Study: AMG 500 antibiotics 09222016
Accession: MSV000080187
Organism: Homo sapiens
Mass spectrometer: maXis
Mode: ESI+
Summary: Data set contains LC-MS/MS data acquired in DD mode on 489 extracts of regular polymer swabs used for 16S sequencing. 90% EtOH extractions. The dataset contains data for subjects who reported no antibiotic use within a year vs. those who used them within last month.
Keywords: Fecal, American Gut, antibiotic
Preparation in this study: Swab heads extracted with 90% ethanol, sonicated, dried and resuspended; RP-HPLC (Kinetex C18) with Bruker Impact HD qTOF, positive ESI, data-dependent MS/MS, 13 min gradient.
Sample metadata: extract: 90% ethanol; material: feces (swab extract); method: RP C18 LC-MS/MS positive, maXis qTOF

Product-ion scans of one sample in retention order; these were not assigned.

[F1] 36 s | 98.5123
{87.006, 100%}
{88.026, 20%}
{96.010, 77%}
{96.512, 11%}
{98.511, 19%}

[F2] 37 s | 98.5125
{87.004, 48%}
{90.947, 5%}
{95.012, 5%}
{96.010, 100%}
{97.007, 3%}

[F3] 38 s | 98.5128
{75.025, 7%}
{82.995, 7%}
{86.007, 8%}
{87.004, 100%}
{90.948, 6%}
{94.914, 3%}
{96.009, 97%}
{96.060, 4%}
{97.012, 6%}

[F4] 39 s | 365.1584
{98.008, 4%}
{123.024, 3%}
{137.979, 4%}
{159.973, 3%}
{162.901, 3%}
{171.141, 3%}
{191.040, 2%}
{193.094, 3%}
{195.976, 4%}
{197.088, 3%}
{199.139, 3%}
{221.020, 3%}
{237.069, 3%}
{245.092, 3%}
{263.137, 3%}
{266.891, 3%}
{271.031, 3%}
{287.091, 3%}
{290.130, 3%}
{293.031, 3%}
{305.167, 8%}
{309.102, 3%}
{319.170, 4%}
{319.276, 4%}
{321.121, 4%}
{330.806, 3%}
{339.086, 3%}
{339.222, 6%}
{341.769, 3%}
{343.003, 4%}
{343.354, 3%}
{346.173, 5%}
{355.227, 3%}
{358.200, 3%}
{363.164, 100%}
{365.159, 99%}

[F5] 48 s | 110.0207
{86.008, 9%}
{86.943, 10%}
{87.004, 56%}
{91.900, 9%}
{95.010, 28%}
{96.010, 100%}
{97.014, 5%}
{97.878, 5%}
{100.942, 7%}
{102.096, 4%}
{104.021, 6%}
{105.014, 10%}
{105.043, 6%}
{110.021, 6%}

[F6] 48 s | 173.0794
{80.907, 3%}
{85.944, 2%}
{86.096, 9%}
{90.900, 3%}
{91.056, 4%}
{102.972, 7%}
{108.945, 5%}
{111.079, 7%}
{112.940, 4%}
{116.070, 4%}
{122.042, 6%}
{125.962, 3%}
{126.092, 3%}
{128.110, 9%}
{129.989, 2%}
{131.931, 4%}
{131.973, 8%}
{132.001, 5%}
{142.972, 4%}
{144.975, 5%}
{147.048, 7%}
{148.040, 8%}
{148.989, 2%}
{149.043, 7%}
{149.946, 15%}
{150.015, 6%}
{153.956, 10%}
{161.013, 4%}
{164.008, 4%}
{165.006, 3%}
{167.949, 15%}
{167.993, 6%}
{173.078, 100%}

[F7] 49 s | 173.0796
{86.093, 10%}
{90.947, 7%}
{92.963, 5%}
{98.059, 6%}
{102.969, 7%}
{107.048, 6%}
{113.036, 5%}
{119.087, 6%}
{126.947, 5%}
{127.004, 6%}
{128.107, 11%}
{129.825, 5%}
{131.926, 8%}
{131.977, 7%}
{132.102, 6%}
{138.965, 6%}
{146.063, 6%}
{146.981, 6%}
{148.978, 14%}
{149.043, 9%}
{149.927, 7%}
{149.947, 5%}
{149.958, 6%}
{150.017, 29%}
{153.962, 6%}
{153.976, 5%}
{155.035, 6%}
{155.114, 8%}
{155.964, 11%}
{159.978, 7%}
{161.011, 12%}
{162.011, 5%}
{165.006, 5%}
{167.953, 5%}
{170.020, 7%}
{173.079, 100%}

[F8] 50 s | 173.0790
{84.963, 9%}
{85.945, 7%}
{86.089, 9%}
{102.971, 8%}
{108.951, 8%}
{109.107, 11%}
{110.978, 9%}
{118.907, 7%}
{120.049, 9%}
{122.020, 8%}
{122.042, 11%}
{125.968, 9%}
{126.999, 7%}
{127.988, 8%}
{128.109, 26%}
{129.102, 8%}
{131.929, 6%}
{131.969, 7%}
{132.005, 6%}
{132.102, 8%}
{140.952, 6%}
{141.947, 7%}
{144.060, 9%}
{146.977, 7%}
{147.037, 11%}
{148.035, 9%}
{148.984, 10%}
{149.942, 24%}
{150.021, 11%}
{151.036, 11%}
{155.108, 20%}
{155.978, 14%}
{161.014, 18%}
{162.034, 11%}
{163.008, 12%}
{173.079, 100%}

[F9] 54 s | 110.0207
{86.007, 18%}
{86.095, 13%}
{87.004, 46%}
{87.119, 10%}
{90.948, 31%}
{96.010, 100%}
{104.018, 12%}
{105.015, 23%}

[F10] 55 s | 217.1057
{79.057, 7%}
{84.959, 10%}
{100.074, 7%}
{102.972, 5%}
{118.970, 4%}
{125.117, 5%}
{139.071, 4%}
{144.084, 15%}
{145.079, 6%}
{148.001, 6%}
{149.063, 5%}
{151.945, 4%}
{155.069, 2%}
{160.959, 4%}
{170.960, 6%}
{175.978, 5%}
{179.018, 4%}
{179.063, 4%}
{193.111, 5%}
{196.011, 2%}
{208.907, 5%}
{211.071, 6%}
{217.106, 100%}

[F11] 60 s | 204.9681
{74.931, 67%}
{97.967, 48%}
{102.967, 54%}
{104.030, 94%}
{113.964, 50%}
{119.974, 79%}
{123.948, 42%}
{134.013, 40%}
{134.960, 38%}
{136.957, 46%}
{142.967, 67%}
{147.111, 69%}
{155.982, 100%}
{159.049, 46%}
{159.943, 62%}
{159.964, 37%}
{159.996, 40%}
{163.035, 90%}
{164.986, 33%}
{165.089, 63%}
{176.984, 46%}
{180.022, 54%}
{182.081, 50%}
{183.080, 67%}
{186.967, 60%}
{188.072, 58%}
{194.032, 63%}
{199.986, 48%}
{200.045, 63%}
{203.072, 69%}

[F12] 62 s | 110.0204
{77.999, 20%}
{87.005, 100%}
{95.009, 6%}
{96.009, 90%}
{97.007, 7%}
{99.016, 8%}
{99.947, 7%}
{100.944, 5%}
{105.014, 18%}
{107.850, 8%}

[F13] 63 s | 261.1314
{104.999, 5%}
{120.082, 15%}
{123.078, 7%}
{129.103, 7%}
{129.966, 4%}
{131.052, 5%}
{156.977, 7%}
{170.061, 5%}
{183.099, 6%}
{183.968, 8%}
{188.950, 5%}
{195.123, 7%}
{196.940, 6%}
{213.020, 4%}
{214.932, 11%}
{215.932, 6%}
{235.063, 4%}
{236.881, 6%}
{237.055, 4%}
{240.908, 5%}
{254.929, 5%}
{256.926, 5%}
{258.920, 8%}
{259.122, 10%}
{261.132, 100%}

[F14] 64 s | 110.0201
{77.999, 8%}
{86.008, 21%}
{87.005, 74%}
{88.004, 10%}
{90.903, 7%}
{90.948, 7%}
{96.010, 100%}
{99.951, 9%}
{102.975, 12%}
{104.997, 5%}
{105.017, 19%}

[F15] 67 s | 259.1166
{84.080, 9%}
{95.049, 10%}
{97.103, 16%}
{111.088, 17%}
{121.101, 12%}
{132.085, 10%}
{135.104, 9%}
{141.067, 11%}
{148.040, 11%}
{148.101, 22%}
{161.048, 19%}
{169.939, 6%}
{172.966, 12%}
{179.063, 15%}
{182.983, 11%}
{213.999, 11%}
{221.008, 9%}
{230.907, 16%}
{233.997, 7%}
{235.031, 18%}
{240.205, 9%}
{241.196, 6%}
{254.914, 17%}
{255.006, 4%}
{256.850, 5%}
{259.113, 100%}

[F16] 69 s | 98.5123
{77.998, 17%}
{86.005, 8%}
{87.005, 100%}
{88.957, 8%}
{90.950, 14%}
{94.912, 2%}
{96.010, 88%}

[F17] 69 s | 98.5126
{77.996, 4%}
{86.008, 14%}
{87.005, 72%}
{90.949, 2%}
{95.015, 5%}
{96.010, 100%}
{97.006, 4%}

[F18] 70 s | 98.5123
{81.073, 4%}
{86.009, 7%}
{87.005, 62%}
{90.947, 10%}
{92.002, 5%}
{94.996, 4%}
{95.012, 9%}
{96.009, 100%}
{96.106, 4%}

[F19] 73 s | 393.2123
{115.893, 2%}
{116.965, 2%}
{141.009, 3%}
{142.952, 2%}
{149.002, 2%}
{149.026, 6%}
{149.987, 2%}
{150.026, 3%}
{151.124, 2%}
{155.066, 2%}
{165.036, 2%}
{167.031, 3%}
{177.998, 2%}
{195.897, 2%}
{199.163, 2%}
{205.028, 2%}
{255.078, 2%}
{257.096, 2%}
{266.913, 2%}
{286.113, 2%}
{287.153, 2%}
{289.094, 2%}
{316.323, 2%}
{319.048, 2%}
{329.179, 4%}
{329.405, 2%}
{337.094, 2%}
{346.024, 2%}
{347.189, 9%}
{348.194, 3%}
{365.202, 2%}
{367.195, 2%}
{371.204, 4%}
{383.937, 2%}
{391.137, 2%}
{393.211, 100%}

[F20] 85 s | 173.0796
{84.958, 31%}
{85.948, 9%}
{90.904, 11%}
{104.012, 12%}
{107.950, 13%}
{108.911, 16%}
{112.972, 16%}
{122.016, 9%}
{125.986, 8%}
{131.933, 16%}
{132.094, 12%}
{137.016, 10%}
{138.099, 14%}
{146.961, 11%}
{148.975, 43%}
{149.069, 9%}
{149.942, 55%}
{150.011, 8%}
{155.973, 7%}
{167.950, 7%}
{168.022, 16%}
{173.076, 100%}

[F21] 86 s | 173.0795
{97.969, 7%}
{102.948, 19%}
{109.103, 14%}
{117.013, 17%}
{125.964, 13%}
{126.927, 14%}
{128.975, 14%}
{131.932, 25%}
{132.006, 10%}
{135.045, 15%}
{149.941, 38%}
{150.011, 10%}
{153.957, 9%}
{156.104, 7%}
{160.040, 9%}
{167.979, 25%}
{173.081, 100%}

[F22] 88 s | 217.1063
{93.071, 3%}
{128.981, 2%}
{143.012, 6%}
{144.982, 4%}
{150.044, 5%}
{151.943, 4%}
{153.078, 8%}
{159.977, 6%}
{171.931, 6%}
{173.079, 4%}
{174.184, 6%}
{175.966, 7%}
{189.055, 4%}
{191.959, 4%}
{192.960, 4%}
{194.953, 3%}
{198.009, 6%}
{198.059, 5%}
{199.904, 5%}
{205.936, 4%}
{217.105, 100%}

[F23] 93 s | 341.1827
{87.047, 41%}
{88.043, 16%}
{89.060, 100%}
{97.100, 16%}
{103.046, 17%}
{118.946, 12%}
{133.085, 75%}
{135.995, 14%}
{154.967, 12%}
{169.017, 18%}
{175.929, 21%}
{177.108, 37%}
{180.993, 15%}
{187.016, 22%}
{197.942, 18%}
{207.125, 16%}
{222.096, 16%}
{227.098, 14%}
{233.012, 14%}
{255.060, 15%}
{261.084, 15%}
{264.086, 15%}
{270.867, 22%}
{276.072, 22%}
{280.968, 15%}
{288.870, 17%}
{289.034, 12%}
{292.869, 25%}
{301.034, 16%}
{312.012, 13%}
{315.918, 17%}
{316.018, 21%}
{317.073, 15%}
{327.204, 34%}
{331.210, 16%}
{332.218, 21%}

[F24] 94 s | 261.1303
{74.951, 7%}
{88.049, 9%}
{90.947, 6%}
{120.073, 8%}
{134.973, 11%}
{141.086, 7%}
{142.993, 8%}
{148.969, 5%}
{152.929, 7%}
{166.976, 4%}
{172.987, 7%}
{181.097, 6%}
{182.975, 5%}
{184.096, 8%}
{192.995, 13%}
{207.915, 5%}
{207.952, 8%}
{213.007, 8%}
{229.075, 9%}
{240.902, 6%}
{261.130, 100%}

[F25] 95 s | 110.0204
{86.005, 12%}
{87.004, 100%}
{90.945, 3%}
{95.011, 12%}
{96.010, 65%}
{97.880, 4%}
{99.948, 6%}
{100.942, 4%}
{104.018, 6%}
{105.015, 7%}

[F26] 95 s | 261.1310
{111.093, 3%}
{121.065, 5%}
{146.005, 7%}
{155.977, 6%}
{156.981, 9%}
{162.979, 5%}
{165.089, 10%}
{172.976, 6%}
{174.981, 9%}
{178.949, 10%}
{192.993, 8%}
{198.125, 11%}
{200.984, 9%}
{203.869, 9%}
{214.932, 5%}
{238.962, 7%}
{254.976, 10%}
{258.042, 8%}
{259.124, 9%}
{261.129, 100%}

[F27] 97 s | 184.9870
{75.939, 9%}
{89.963, 8%}
{97.068, 9%}
{98.980, 9%}
{102.964, 10%}
{108.960, 8%}
{114.965, 32%}
{116.973, 56%}
{117.981, 100%}
{125.963, 8%}
{127.975, 8%}
{131.970, 14%}
{132.972, 20%}
{134.951, 9%}
{135.971, 5%}
{135.990, 15%}
{136.954, 6%}
{139.987, 8%}
{140.996, 11%}
{141.957, 9%}
{143.975, 7%}
{148.027, 9%}
{150.980, 14%}
{153.959, 11%}
{155.975, 7%}
{157.133, 6%}
{159.973, 9%}
{160.914, 8%}
{160.969, 14%}
{161.970, 23%}
{162.067, 9%}
{163.939, 6%}
{171.984, 9%}
{177.980, 8%}
{178.977, 9%}
{179.983, 53%}

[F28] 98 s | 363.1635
{79.056, 4%}
{89.060, 3%}
{102.971, 5%}
{136.953, 4%}
{149.036, 5%}
{157.089, 5%}
{168.007, 3%}
{177.158, 4%}
{180.840, 5%}
{181.036, 4%}
{183.151, 4%}
{192.852, 4%}
{193.991, 6%}
{197.933, 6%}
{204.984, 4%}
{206.003, 3%}
{212.072, 5%}
{223.222, 5%}
{228.052, 4%}
{278.011, 4%}
{278.958, 4%}
{293.168, 3%}
{302.920, 5%}
{305.160, 11%}
{321.044, 3%}
{324.078, 5%}
{327.866, 6%}
{332.962, 3%}
{337.088, 4%}
{337.161, 5%}
{359.150, 4%}
{359.391, 7%}
{360.968, 4%}
{361.144, 6%}
{361.181, 4%}
{363.164, 100%}

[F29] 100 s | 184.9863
{97.970, 18%}
{98.947, 14%}
{102.930, 10%}
{111.970, 11%}
{112.978, 11%}
{113.962, 13%}
{114.957, 17%}
{115.966, 16%}
{116.971, 32%}
{117.980, 100%}
{118.946, 13%}
{126.032, 9%}
{126.091, 9%}
{127.973, 8%}
{131.975, 13%}
{132.983, 12%}
{133.976, 15%}
{134.994, 12%}
{135.992, 21%}
{138.957, 10%}
{138.989, 10%}
{139.987, 9%}
{143.962, 23%}
{143.982, 14%}
{144.956, 9%}
{152.053, 10%}
{153.956, 9%}
{155.978, 11%}
{157.142, 26%}
{159.970, 27%}
{160.974, 35%}
{161.965, 17%}
{167.055, 10%}
{171.003, 11%}
{178.981, 13%}
{179.982, 27%}

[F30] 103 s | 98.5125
{87.005, 54%}
{90.952, 12%}
{95.011, 12%}
{96.010, 100%}

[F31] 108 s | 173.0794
{84.958, 5%}
{88.012, 4%}
{90.902, 5%}
{97.992, 5%}
{116.003, 4%}
{117.958, 6%}
{123.043, 7%}
{126.916, 8%}
{126.967, 7%}
{129.975, 3%}
{131.927, 8%}
{136.932, 8%}
{144.986, 11%}
{145.079, 37%}
{146.820, 3%}
{149.012, 4%}
{149.944, 18%}
{150.977, 9%}
{154.955, 5%}
{162.010, 11%}
{167.948, 11%}
{173.079, 100%}

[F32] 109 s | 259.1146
{81.032, 9%}
{95.084, 7%}
{143.002, 8%}
{150.986, 11%}
{155.048, 7%}
{158.995, 10%}
{172.043, 9%}
{209.881, 10%}
{210.947, 8%}
{214.095, 6%}
{231.014, 8%}
{231.089, 9%}
{241.061, 9%}
{244.902, 10%}
{246.938, 8%}
{248.125, 13%}
{259.115, 100%}

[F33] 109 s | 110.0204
{77.999, 7%}
{86.009, 7%}
{87.004, 64%}
{90.899, 3%}
{94.894, 2%}
{95.017, 13%}
{96.009, 100%}
{97.009, 18%}
{97.098, 7%}
{98.016, 16%}
{100.024, 7%}
{104.015, 7%}
{105.017, 24%}
{105.121, 3%}
{106.014, 7%}
{107.020, 10%}

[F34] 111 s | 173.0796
{87.043, 4%}
{109.108, 7%}
{110.973, 7%}
{112.957, 5%}
{120.980, 6%}
{122.015, 8%}
{124.113, 5%}
{124.957, 7%}
{127.979, 10%}
{131.933, 10%}
{141.176, 5%}
{149.943, 14%}
{150.012, 17%}
{153.957, 13%}
{155.976, 31%}
{156.143, 8%}
{159.082, 7%}
{167.955, 14%}
{173.079, 100%}

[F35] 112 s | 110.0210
{86.008, 23%}
{87.003, 74%}
{95.009, 8%}
{96.009, 100%}
{99.947, 9%}
{105.133, 5%}
{106.013, 9%}
{107.013, 11%}
{110.023, 25%}

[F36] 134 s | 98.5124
{77.002, 7%}
{87.003, 48%}
{87.087, 9%}
{95.018, 10%}
{96.010, 100%}
{96.049, 9%}

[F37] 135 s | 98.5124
{87.004, 100%}
{95.079, 5%}
{96.009, 63%}
{97.011, 10%}

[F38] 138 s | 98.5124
{76.931, 8%}
{87.004, 92%}
{90.946, 10%}
{96.010, 100%}
{96.123, 7%}

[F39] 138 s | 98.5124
{74.949, 13%}
{87.004, 80%}
{96.010, 100%}
{96.507, 12%}
{98.512, 51%}

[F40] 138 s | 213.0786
{116.964, 4%}
{124.074, 4%}
{125.026, 3%}
{125.090, 3%}
{132.954, 4%}
{134.973, 10%}
{138.031, 5%}
{146.019, 3%}
{147.039, 44%}
{148.062, 3%}
{149.064, 3%}
{152.985, 4%}
{160.046, 19%}
{160.992, 13%}
{161.065, 8%}
{168.053, 4%}
{169.003, 3%}
{170.087, 3%}
{170.973, 3%}
{171.069, 3%}
{175.069, 3%}
{176.980, 3%}
{178.004, 3%}
{178.056, 3%}
{179.001, 24%}
{182.061, 15%}
{190.070, 3%}
{191.065, 14%}
{191.966, 4%}
{203.011, 3%}
{204.013, 3%}
{204.072, 10%}
{205.016, 19%}
{206.016, 3%}
{209.006, 3%}
{213.079, 100%}
